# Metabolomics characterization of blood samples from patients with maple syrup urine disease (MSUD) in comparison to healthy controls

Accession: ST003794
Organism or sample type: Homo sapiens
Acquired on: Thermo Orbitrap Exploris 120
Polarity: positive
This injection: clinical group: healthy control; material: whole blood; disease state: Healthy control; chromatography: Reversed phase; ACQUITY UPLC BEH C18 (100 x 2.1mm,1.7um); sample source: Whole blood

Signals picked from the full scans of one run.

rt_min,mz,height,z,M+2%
0.04,118.9428,1.5e6,-,-
0.05,140.9618,2.4e5,-,-
0.05,117.9459,1.1e5,-,-
0.06,155.9745,2.0e5,-,-
0.06,113.9639,7.3e5,-,-
0.06,139.9634,4.6e5,-,-
0.06,347.0180,1.5e5,1,-
0.06,361.9124,1.5e5,-,-
0.06,158.9722,1.5e5,-,-
0.06,200.0005,1.4e5,-,-
0.06,338.8965,1.2e5,-,-
0.06,177.9797,1.0e5,-,-
0.07,146.9376,3.1e5,-,-
0.07,157.9739,3.0e5,-,-
0.07,131.9744,1.7e5,-,-
0.07,287.8888,1.2e5,-,-
0.07,134.9580,1.2e5,-,-
0.07,164.9481,7.1e5,-,-
0.07,142.9592,1.9e5,1,-
0.07,116.9475,1.3e5,-,-
0.08,79.0179,1.2e6,-,-
0.08,160.9725,1.6e5,-,-
0.08,90.9478,1.5e5,-,-
0.09,186.9809,8.2e5,-,-
0.10,87.0806,1.5e6,-,-
0.16,87.0806,1.5e6,-,-
0.20,454.8162,5.5e5,-,-
0.21,161.9696,1.2e6,-,-
0.21,143.9591,6.9e5,-,-
0.22,177.9563,3.7e5,-,-
0.23,426.8212,1.8e5,-,-
0.24,482.8112,7.9e5,-,-
0.24,130.9666,1.1e5,-,-
0.25,87.0806,1.5e6,-,-
0.28,107.9507,1.6e5,-,-
0.28,102.1280,1.5e5,-,-
0.28,114.9717,1.9e5,-,-
0.31,74.0964,8.6e5,-,-
0.31,448.2906,2.1e5,-,-
0.32,231.9332,1.8e5,-,-
0.32,135.9455,1.5e6,1,-
0.32,163.9403,1.3e6,-,-
0.32,153.9560,8.5e5,-,-
0.32,181.9508,6.7e5,-,-
0.32,213.9227,3.0e5,-,-
0.32,125.9612,1.9e5,-,-
0.32,156.9661,1.4e5,-,-
0.38,102.1154,5.0e5,-,-
0.38,93.6021,6.1e5,-,-
0.39,158.0373,2.0e5,-,-
0.39,306.9464,1.2e5,-,-
0.39,148.0272,4.3e5,-,-
0.39,227.9445,1.6e5,-,-
0.40,162.0072,3.5e5,-,-
0.40,232.9231,3.4e5,-,-
0.40,204.9285,2.7e5,-,-
0.40,315.0674,1.5e5,-,-
0.40,202.4688,1.1e5,-,-
0.40,234.1812,2.5e5,-,-
0.40,163.0026,2.4e5,-,-
0.40,112.1123,1.3e5,-,-
0.41,249.9256,6.6e5,-,-
0.41,116.9852,4.7e5,-,-
0.41,221.9308,4.4e5,-,-
0.41,149.9791,2.9e5,-,-
0.41,174.9914,2.7e5,-,-
0.41,250.9337,2.5e5,-,-
0.41,244.9466,1.6e5,-,-
0.41,308.2180,1.4e5,-,-
0.41,177.0071,1.3e5,-,-
0.41,293.8981,1.1e5,-,-
0.41,169.0517,1.0e5,-,-
0.41,68.9821,1.3e6,1,12
0.41,182.9622,6.4e5,-,-
0.41,261.0054,6.0e5,1,32
0.41,173.0658,4.0e5,-,-
0.41,160.9931,2.8e5,-,-
0.41,162.9914,2.1e5,-,-
0.41,314.9535,2.1e5,-,-
0.41,248.9005,1.9e5,-,-
0.41,70.5142,1.5e5,-,-
0.41,242.9949,1.4e5,-,-
0.41,72.0808,1.3e5,-,-
0.41,471.2075,1.2e5,-,-
0.41,67.5098,1.2e5,-,-
0.41,194.4801,1.2e5,-,-
0.41,260.0155,1.2e5,-,-
0.42,145.0346,1.5e6,1,72
0.42,177.0244,8.4e5,1,-
0.42,223.9889,7.8e5,1,21
0.42,119.0191,4.6e5,-,-
0.42,152.9686,3.8e5,-,-
0.42,79.5195,3.4e5,-,-
0.42,144.9921,3.2e5,-,-
0.42,179.0037,3.1e5,-,-
0.42,246.9786,3.0e5,-,-
0.42,238.9540,2.9e5,-,-
0.42,220.9435,2.9e5,-,-
0.42,260.0102,2.7e5,-,-
0.42,186.0611,2.4e5,-,-
